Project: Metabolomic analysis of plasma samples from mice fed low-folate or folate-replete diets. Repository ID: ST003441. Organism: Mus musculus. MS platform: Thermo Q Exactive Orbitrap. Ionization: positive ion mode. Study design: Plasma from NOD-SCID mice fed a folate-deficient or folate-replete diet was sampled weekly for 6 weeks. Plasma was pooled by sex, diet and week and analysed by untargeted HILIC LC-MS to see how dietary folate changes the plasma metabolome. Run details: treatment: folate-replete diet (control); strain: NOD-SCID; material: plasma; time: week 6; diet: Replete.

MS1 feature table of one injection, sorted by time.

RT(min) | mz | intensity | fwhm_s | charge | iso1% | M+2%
2.01 | 240.113 | 8.1e5 | 12 | - | - | -
2.01 | 137.015 | 6.9e5 | 20 | - | - | -
2.03 | 87.063 | 6.0e5 | 8 | - | - | -
2.05 | 482.361 | 1.0e6 | 22 | - | - | -
2.05 | 240.000 | 8.0e5 | 13 | - | - | -
2.05 | 153.070 | 7.8e5 | 14 | - | - | -
2.05 | 216.196 | 7.8e5 | 16 | - | - | -
2.05 | 347.223 | 7.7e5 | 15 | - | - | -
2.05 | 372.310 | 7.0e5 | 14 | - | - | -
2.05 | 154.078 | 6.7e5 | 15 | - | - | -
2.05 | 248.083 | 4.5e5 | 8 | - | - | -
2.05 | 156.138 | 4.0e5 | 13 | - | - | -
2.07 | 502.329 | 9.5e5 | 17 | - | - | -
2.07 | 86.951 | 7.3e5 | 6 | - | - | -
2.07 | 370.295 | 7.2e5 | 15 | - | - | -
2.07 | 131.107 | 5.1e5 | 8 | - | - | -
2.07 | 101.038 | 5.1e5 | 14 | - | - | -
2.07 | 89.038 | 4.2e5 | 8 | - | - | -
2.09 | 512.335 | 1.0e6 | 18 | - | - | -
2.09 | 208.170 | 9.7e5 | 6 | - | - | -
2.09 | 410.326 | 6.3e5 | 13 | - | - | -
2.09 | 227.079 | 5.8e5 | 8 | - | - | -
2.11 | 317.062 | 9.0e5 | 9 | - | - | -
2.11 | 357.278 | 8.3e5 | 9 | - | - | -
2.11 | 163.148 | 5.8e5 | 8 | - | - | -
2.11 | 181.159 | 5.6e5 | 7 | - | - | -
2.11 | 143.007 | 5.2e5 | 13 | - | - | -
2.11 | 904.589 | 5.2e5 | 9 | - | - | -
2.11 | 207.136 | 4.7e5 | 12 | - | - | -
2.13 | 268.073 | 8.5e5 | 10 | - | - | -
2.13 | 498.289 | 8.0e5 | 9 | - | - | -
2.13 | 593.333 | 4.8e5 | 9 | - | - | -
2.15 | 194.073 | 2.9e5 | 6 | - | - | -
2.17 | 230.175 | 1.0e6 | 5 | - | - | -
2.17 | 214.144 | 8.7e5 | 6 | - | - | -
2.17 | 131.070 | 4.8e5 | 7 | - | - | -
2.17 | 566.322 | 4.0e5 | 10 | - | - | -
2.17 | 180.102 | 3.2e5 | 13 | - | - | -
2.17 | 90.177 | 2.3e5 | 6 | - | - | -
2.19 | 426.321 | 1.0e6 | 6 | - | - | -
2.19 | 192.160 | 8.2e5 | 6 | - | - | -
2.19 | 84.044 | 7.2e5 | 15 | - | - | -
2.19 | 314.233 | 7.1e5 | 6 | - | - | -
2.19 | 106.086 | 6.4e5 | 10 | - | - | -
2.19 | 911.477 | 6.1e5 | 9 | 2 | 133 | -
2.19 | 202.108 | 5.2e5 | 5 | - | - | -
2.19 | 373.273 | 4.9e5 | 5 | - | - | -
2.19 | 128.107 | 4.7e5 | 7 | - | - | -
2.19 | 85.065 | 4.6e5 | 3 | - | - | -
2.19 | 272.086 | 4.5e5 | 12 | - | - | -
2.19 | 290.232 | 4.2e5 | 9 | - | - | -
2.19 | 118.065 | 4.0e5 | 8 | - | - | -
2.19 | 231.124 | 3.7e5 | 10 | - | - | -
2.21 | 356.109 | 8.6e5 | 8 | - | - | -
2.21 | 416.111 | 8.1e5 | 6 | - | - | -
2.21 | 200.092 | 8.1e5 | 16 | - | - | -
2.21 | 238.198 | 6.4e5 | 6 | - | - | -
2.21 | 189.113 | 5.8e5 | 12 | - | - | -
2.21 | 286.201 | 5.4e5 | 6 | - | - | -
2.21 | 224.174 | 5.2e5 | 5 | - | - | -
2.21 | 402.233 | 4.7e5 | 8 | - | - | -
2.21 | 150.027 | 2.3e5 | 179 | - | - | -
2.23 | 172.097 | 6.5e5 | 26 | - | - | -
2.23 | 392.287 | 5.3e5 | 369 | - | - | -
2.23 | 340.259 | 5.0e5 | 7 | - | - | -
2.23 | 90.066 | 4.4e5 | 13 | - | - | -
2.23 | 208.097 | 4.1e5 | 26 | - | - | -
2.23 | 263.237 | 3.7e5 | 12 | - | - | -
2.24 | 84.396 | 6.8e5 | 36 | - | - | -
2.24 | 86.951 | 5.3e5 | 6 | - | - | -
2.24 | 834.761 | 3.4e5 | 10 | - | - | -
2.24 | 358.207 | 3.3e5 | 7 | - | - | -
2.24 | 768.586 | 2.3e5 | 12 | - | - | -
2.26 | 181.079 | 8.6e5 | 13 | - | - | -
2.26 | 184.170 | 7.6e5 | 15 | - | - | -
2.26 | 168.066 | 6.3e5 | 10 | - | - | -
2.26 | 834.426 | 5.8e5 | 21 | - | - | -
2.26 | 194.085 | 4.2e5 | 12 | - | - | -
2.26 | 191.062 | 2.9e5 | 14 | - | - | -
2.26 | 149.015 | 2.4e5 | 9 | - | - | -
2.28 | 212.149 | 5.2e5 | 13 | - | - | -
2.28 | 117.070 | 4.3e5 | 18 | - | - | -
2.28 | 279.134 | 3.9e5 | 25 | - | - | -
2.28 | 829.419 | 3.7e5 | 8 | - | - | -
2.28 | 111.055 | 2.7e5 | 152 | - | - | -
2.28 | 162.091 | 2.1e5 | 6 | - | - | -
2.30 | 138.994 | 1.0e6 | 31 | - | - | -
2.30 | 118.086 | 1.0e6 | 39 | - | - | -
2.30 | 457.173 | 8.3e5 | 15 | 1 | 35 | 36
2.30 | 120.081 | 7.9e5 | 27 | - | - | -
2.30 | 179.026 | 5.9e5 | 23 | - | - | -
2.30 | 141.070 | 5.4e5 | 26 | - | - | -
2.30 | 198.058 | 4.5e5 | 15 | - | - | -
2.30 | 370.355 | 3.5e5 | 87 | - | - | -
2.30 | 237.196 | 2.8e5 | 20 | - | - | -
2.32 | 386.136 | 9.2e5 | 19 | - | - | -
2.32 | 153.028 | 9.1e5 | 18 | - | - | -
2.32 | 221.096 | 4.8e5 | 14 | - | - | -
2.32 | 228.096 | 4.6e5 | 12 | - | - | -
2.32 | 254.058 | 4.1e5 | 32 | - | - | -
2.32 | 111.044 | 3.1e5 | 18 | - | - | -
2.32 | 92.732 | 1.6e5 | 18 | - | - | -
2.34 | 221.102 | 1.0e6 | 14 | - | - | -
2.34 | 115.054 | 8.2e5 | 11 | - | - | -
2.34 | 221.198 | 4.9e5 | 15 | - | - | -
2.34 | 167.062 | 2.4e5 | 12 | - | - | -
2.34 | 828.550 | 1.8e5 | 33 | - | - | -
2.34 | 221.148 | 1.8e5 | 8 | - | - | -
2.34 | 103.054 | 1.6e5 | 8 | - | - | -
2.34 | 185.129 | 1.5e5 | 6 | - | - | -
2.36 | 240.066 | 8.1e5 | 18 | - | - | -
2.36 | 451.166 | 3.4e5 | 12 | - | - | -
2.36 | 239.977 | 3.0e5 | 13 | - | - | -
2.36 | 835.744 | 2.7e5 | 9 | - | - | -
2.36 | 733.556 | 2.4e5 | 16 | - | - | -
2.36 | 162.023 | 1.8e5 | 13 | - | - | -
2.36 | 170.072 | 1.8e5 | 9 | - | - | -
2.36 | 216.159 | 1.5e5 | 11 | - | - | -
2.38 | 176.128 | 5.9e5 | 13 | - | - | -
2.38 | 251.150 | 5.8e5 | 18 | - | - | -
2.38 | 241.076 | 5.5e5 | 14 | - | - | -
2.38 | 260.186 | 2.8e5 | 20 | - | - | -
2.38 | 139.031 | 2.4e5 | 11 | - | - | -
2.38 | 815.632 | 2.1e5 | 25 | - | - | -
2.38 | 887.562 | 1.6e5 | 22 | - | - | -
2.40 | 166.086 | 5.7e5 | 28 | - | - | -
2.40 | 106.065 | 4.3e5 | 11 | - | - | -
2.40 | 212.106 | 3.7e5 | 143 | - | - | -
2.40 | 271.238 | 3.7e5 | 14 | - | - | -
2.40 | 212.104 | 3.6e5 | 35 | - | - | -
2.40 | 146.060 | 2.7e5 | 15 | - | - | -
2.40 | 204.057 | 1.6e5 | 9 | - | - | -
2.42 | 174.113 | 4.7e5 | 38 | - | - | -
2.42 | 221.025 | 4.3e5 | 11 | - | - | -
2.42 | 221.125 | 4.3e5 | 18 | - | - | -
2.42 | 221.200 | 3.2e5 | 15 | - | - | -
2.42 | 244.082 | 3.1e5 | 18 | - | - | -
2.42 | 90.066 | 2.9e5 | 15 | - | - | -
2.44 | 254.076 | 8.8e5 | 32 | - | - | -
2.44 | 124.043 | 2.1e5 | 8 | - | - | -
2.44 | 820.584 | 1.6e5 | 18 | - | - | -
2.44 | 263.237 | 1.5e5 | 21 | - | - | -
2.44 | 242.102 | 1.3e5 | 14 | - | - | -
2.46 | 126.074 | 2.8e5 | 35 | - | - | -
2.46 | 165.102 | 1.4e5 | 12 | - | - | -
2.46 | 797.587 | 1.3e5 | 13 | - | - | -
2.48 | 85.076 | 6.9e5 | 7 | - | - | -
2.48 | 152.071 | 2.2e5 | 33 | - | - | -
2.48 | 122.071 | 1.8e5 | 30 | - | - | -
2.50 | 242.085 | 3.3e5 | 9 | - | - | -
2.50 | 227.139 | 1.6e5 | 21 | - | - | -
2.50 | 864.576 | 1.5e5 | 25 | - | - | -
2.50 | 219.196 | 1.2e5 | 8 | - | - | -
2.52 | 169.097 | 8.3e5 | 14 | - | - | -
2.52 | 197.081 | 2.8e5 | 11 | - | - | -
2.52 | 218.085 | 2.5e5 | 32 | - | - | -
2.52 | 690.616 | 2.0e5 | 15 | - | - | -
2.52 | 227.175 | 1.4e5 | 11 | - | - | -
2.52 | 211.169 | 1.3e5 | 13 | - | - | -
2.52 | 81.045 | 1.0e5 | 16 | - | - | -
2.52 | 99.055 | 9.9e4 | 8 | - | - | -
2.52 | 87.287 | 9.0e4 | 8 | - | - | -
2.54 | 87.511 | 3.1e5 | 36 | - | - | -
2.54 | 255.079 | 1.8e5 | 25 | - | - | -
2.54 | 183.113 | 1.5e5 | 14 | - | - | -
2.54 | 219.095 | 1.3e5 | 16 | - | - | -
2.56 | 228.042 | 2.1e5 | 31 | - | - | -
2.56 | 250.988 | 1.2e5 | 13 | - | - | -
2.58 | 176.071 | 2.2e5 | 31 | - | - | -
2.58 | 574.317 | 1.4e5 | 14 | - | - | -
2.60 | 155.107 | 3.6e5 | 189 | - | - | -
2.60 | 97.065 | 1.9e5 | 31 | - | - | -
2.60 | 122.027 | 1.5e5 | 29 | - | - | -
2.62 | 76.039 | 8.6e5 | 27 | - | - | -
2.62 | 192.131 | 1.4e5 | 142 | - | - | -
2.62 | 566.322 | 1.3e5 | 15 | - | - | -
2.62 | 171.076 | 1.2e5 | 15 | - | - | -
2.62 | 905.592 | 1.1e5 | 9 | - | - | -
2.64 | 158.118 | 2.4e5 | 22 | - | - | -
2.64 | 156.102 | 1.6e5 | 53 | - | - | -
2.64 | 87.175 | 1.5e5 | 28 | - | - | -
2.64 | 394.289 | 1.4e5 | 18 | - | - | -
2.64 | 829.419 | 1.1e5 | 13 | - | - | -
2.66 | 95.060 | 8.8e5 | 42 | - | - | -
2.66 | 168.123 | 6.0e5 | 14 | - | - | -
2.66 | 91.054 | 4.8e5 | 31 | - | - | -
2.66 | 90.066 | 2.3e5 | 8 | - | - | -
2.66 | 136.087 | 2.1e5 | 19 | - | - | -
2.66 | 165.047 | 1.4e5 | 9 | - | - | -
2.66 | 185.092 | 1.3e5 | 19 | - | - | -
2.66 | 193.159 | 1.3e5 | 14 | - | - | -
2.66 | 127.050 | 1.2e5 | 8 | - | - | -
2.66 | 237.911 | 1.0e5 | 12 | - | - | -
2.66 | 123.080 | 9.3e4 | 9 | - | - | -
2.68 | 100.076 | 5.9e5 | 42 | - | - | -
2.68 | 239.066 | 3.8e5 | 27 | - | - | -
2.68 | 251.037 | 3.4e5 | 13 | - | - | -
2.68 | 896.768 | 1.2e5 | 119 | - | - | -
2.68 | 107.070 | 1.2e5 | 14 | - | - | -
2.68 | 211.108 | 1.1e5 | 22 | - | - | -
